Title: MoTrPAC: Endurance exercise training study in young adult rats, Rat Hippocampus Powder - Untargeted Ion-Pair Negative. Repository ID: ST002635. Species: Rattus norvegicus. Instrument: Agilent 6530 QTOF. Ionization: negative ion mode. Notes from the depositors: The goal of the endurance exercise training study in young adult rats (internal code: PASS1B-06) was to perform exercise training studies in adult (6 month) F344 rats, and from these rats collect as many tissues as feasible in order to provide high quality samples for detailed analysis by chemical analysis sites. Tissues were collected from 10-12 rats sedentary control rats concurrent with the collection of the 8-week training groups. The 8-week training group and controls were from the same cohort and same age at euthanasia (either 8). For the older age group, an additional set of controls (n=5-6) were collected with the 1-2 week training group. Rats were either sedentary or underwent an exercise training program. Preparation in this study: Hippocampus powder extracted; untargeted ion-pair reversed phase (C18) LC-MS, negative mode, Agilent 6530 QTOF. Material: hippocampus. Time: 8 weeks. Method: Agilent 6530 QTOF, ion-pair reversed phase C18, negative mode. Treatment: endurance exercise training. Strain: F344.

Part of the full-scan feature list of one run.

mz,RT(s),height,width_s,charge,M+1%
341.006,406,2.3e3,7,-,-
1044.963,406,1.9e3,7,-,-
1134.968,406,1.7e3,8,-,-
768.961,406,1.5e3,8,-,-
672.941,406,1.4e3,7,-,-
350.978,406,1.3e3,9,-,-
1060.933,406,1.2e3,6,-,-
1132.961,406,1.2e3,4,-,-
268.982,406,1.1e3,11,-,-
942.932,406,1.0e3,7,-,-
656.975,407,3.6e3,9,-,-
386.984,407,2.7e3,8,-,-
484.957,407,2.1e3,8,-,-
1136.927,407,1.8e3,8,-,-
754.952,407,1.8e3,8,-,-
946.989,407,1.6e3,7,-,-
866.936,407,1.6e3,11,-,-
872.953,407,1.5e3,8,-,-
59.015,407,1.4e3,10,-,-
389.096,408,3.2e3,5,-,-
1076.040,408,1.7e3,3,-,-
1002.001,408,1.4e3,5,-,-
635.996,408,1.3e3,5,-,-
829.992,408,1.1e3,8,-,-
995.135,409,3.9e3,5,-,-
760.102,409,3.8e3,4,-,-
688.052,409,3.2e3,4,-,-
1196.145,409,2.6e3,6,-,-
851.118,409,2.5e3,4,-,-
588.088,409,2.4e3,5,-,-
770.062,409,2.3e3,4,1,62
982.021,409,1.6e3,44,-,-
534.011,409,1.5e3,5,-,-
695.070,409,1.5e3,5,-,-
1130.205,410,3.5e3,8,1,57
1170.161,410,2.8e3,11,1,57
895.171,410,2.7e3,7,1,49
1189.757,410,2.4e3,8,1,68
843.090,410,1.8e3,9,-,-
679.106,410,1.7e3,16,-,-
1056.172,410,1.7e3,11,-,-
1152.744,410,1.6e3,8,-,-
1020.125,410,1.5e3,5,-,-
863.075,410,1.4e3,12,-,-
1133.212,410,1.3e3,9,-,-
1096.123,410,1.3e3,7,-,-
1150.178,410,1.2e3,7,1,95
1193.260,410,1.0e3,5,-,-
406.002,411,4.0e3,14,-,-
1114.236,411,4.0e3,8,1,63
986.188,411,3.5e3,13,1,39
755.101,411,3.2e3,14,-,-
841.094,411,2.6e3,7,-,-
1092.254,411,2.2e3,7,1,96
128.036,411,2.1e3,9,-,-
691.060,411,2.0e3,14,-,-
1182.273,411,1.9e3,5,2,91
580.121,411,1.7e3,8,-,-
666.076,411,1.7e3,11,-,-
1103.247,411,1.6e3,6,2,152
1179.767,411,1.3e3,5,-,-
1145.753,411,1.2e3,5,-,-
693.059,411,1.2e3,5,-,-
1073.785,412,4.0e3,7,2,106
1170.782,412,3.9e3,6,2,104
143.046,412,2.9e3,8,-,-
288.066,412,2.8e3,9,-,-
325.992,412,2.1e3,15,-,-
1066.225,412,2.1e3,6,2,73
254.079,412,1.9e3,10,-,-
741.039,412,1.9e3,9,-,-
1114.738,412,1.7e3,6,2,147
739.042,412,1.6e3,9,-,-
667.081,412,1.4e3,9,-,-
260.090,412,1.2e3,8,-,-
1055.236,412,1.1e3,4,-,-
735.052,412,1.0e3,9,-,-
1122.773,413,3.1e3,6,2,88
1084.775,413,3.0e3,6,2,91
508.101,413,2.7e3,13,-,-
1134.261,413,2.6e3,8,1,58
920.244,413,2.4e3,6,1,47
129.020,413,2.2e3,6,-,-
1134.763,413,1.7e3,6,2,85
1093.761,413,1.3e3,5,-,-
962.184,413,1.1e3,8,-,-
738.041,413,1.1e3,10,-,-
1148.180,413,9.6e2,6,-,-
1000.142,414,3.5e3,12,-,-
166.019,414,3.4e3,6,-,-
982.172,414,2.4e3,11,1,50
1140.765,414,2.3e3,4,1,105
160.008,414,1.7e3,5,-,-
961.193,414,1.6e3,8,-,-
824.132,414,1.6e3,6,-,-
1095.766,414,1.3e3,4,2,96
1018.225,414,1.3e3,6,-,-
520.092,414,9.9e2,10,-,-
1040.203,415,3.5e3,10,1,37
1037.198,415,3.1e3,11,1,51
1064.184,415,1.3e3,9,-,-
732.023,415,1.1e3,9,-,-
1098.118,415,1.0e3,7,-,-
711.138,415,9.9e2,5,-,-
941.129,416,3.6e3,8,1,44
837.164,416,1.9e3,13,1,40
1054.215,416,1.7e3,7,-,-
746.040,416,1.5e3,10,-,-
667.128,416,1.5e3,12,-,-
935.109,416,1.5e3,7,-,-
861.076,416,1.4e3,7,-,-
628.029,416,1.0e3,11,-,-
767.055,416,9.4e2,9,-,-
1096.197,416,9.2e2,6,-,-
787.119,416,9.0e2,6,-,-
936.197,417,3.2e3,6,-,-
316.097,417,3.0e3,7,-,-
612.064,417,3.0e3,8,1,27
1070.179,417,2.2e3,8,1,57
458.064,417,1.7e3,8,-,-
634.045,417,1.6e3,11,-,-
304.981,417,1.5e3,10,-,-
1110.143,417,1.1e3,7,-,-
1122.220,417,9.0e2,9,-,-
903.093,418,4.1e3,7,1,28
749.085,418,3.5e3,14,1,41
568.010,418,3.5e3,9,1,34
1092.167,418,3.4e3,6,1,43
552.043,418,3.4e3,8,-,-
1031.988,418,3.2e3,12,1,32
686.021,418,3.0e3,9,1,29
658.127,418,3.0e3,14,1,66
498.057,418,2.9e3,9,-,-
730.110,418,2.7e3,14,-,-
1196.157,418,2.4e3,9,-,-
1188.190,418,2.0e3,7,-,-
629.114,418,1.8e3,6,-,-
448.111,418,1.8e3,10,-,-
1059.176,418,1.7e3,14,-,-
557.300,418,1.5e3,7,-,-
1075.107,418,1.4e3,9,-,-
407.004,418,1.3e3,12,-,-
1097.118,418,1.2e3,14,-,-
1084.168,418,1.1e3,11,1,68
244.960,418,1.1e3,7,-,-
361.997,418,1.1e3,11,-,-
553.991,418,9.0e2,11,-,-
1098.178,419,3.9e3,8,1,47
897.075,419,3.6e3,8,1,35
446.097,419,3.3e3,9,-,-
110.986,419,3.1e3,12,-,-
785.083,419,2.9e3,9,-,-
999.145,419,2.7e3,14,-,-
805.140,419,2.6e3,12,1,31
360.087,419,2.2e3,8,-,-
1114.147,419,2.2e3,8,1,50
937.031,419,1.8e3,7,1,59
957.096,419,1.8e3,8,-,-
680.001,419,1.7e3,8,-,-
813.977,419,1.7e3,5,-,-
875.091,419,1.7e3,9,-,-
883.058,419,1.7e3,6,-,-
1132.120,419,1.7e3,8,1,68
963.113,419,1.6e3,10,-,-
995.049,419,1.5e3,8,-,-
803.054,419,1.3e3,11,-,-
330.061,419,1.2e3,8,-,-
880.011,419,1.1e3,9,-,-
805.050,419,1.0e3,8,-,-
607.964,419,8.9e2,8,-,-
791.097,420,2.7e3,9,-,-
887.143,420,2.6e3,6,-,-
538.025,420,2.6e3,10,-,-
672.002,420,2.3e3,9,-,-
1001.067,420,2.2e3,7,1,40
708.002,420,2.1e3,9,-,-
473.989,420,1.8e3,7,-,-
919.055,420,1.8e3,7,-,-
979.088,420,1.7e3,7,-,-
807.061,420,1.6e3,9,-,-
827.120,420,1.6e3,13,-,-
889.074,420,1.5e3,8,-,-
1149.068,420,1.5e3,6,-,-
701.985,420,1.5e3,9,-,-
1061.083,420,1.5e3,8,-,-
1129.024,420,1.4e3,4,-,-
752.086,420,1.4e3,7,-,-
1113.059,420,1.3e3,6,-,-
530.080,420,1.3e3,15,-,-
723.966,420,1.2e3,9,-,-
475.986,420,9.7e2,5,-,-
1091.068,420,9.0e2,8,-,-
456.017,421,3.7e3,10,-,-
1015.089,421,2.8e3,9,1,39
753.180,421,2.3e3,8,-,-
560.008,421,2.3e3,10,-,-
210.911,421,2.2e3,16,-,-
1031.049,421,1.8e3,9,-,-
819.995,421,1.7e3,8,-,-
1037.076,421,1.7e3,6,-,-
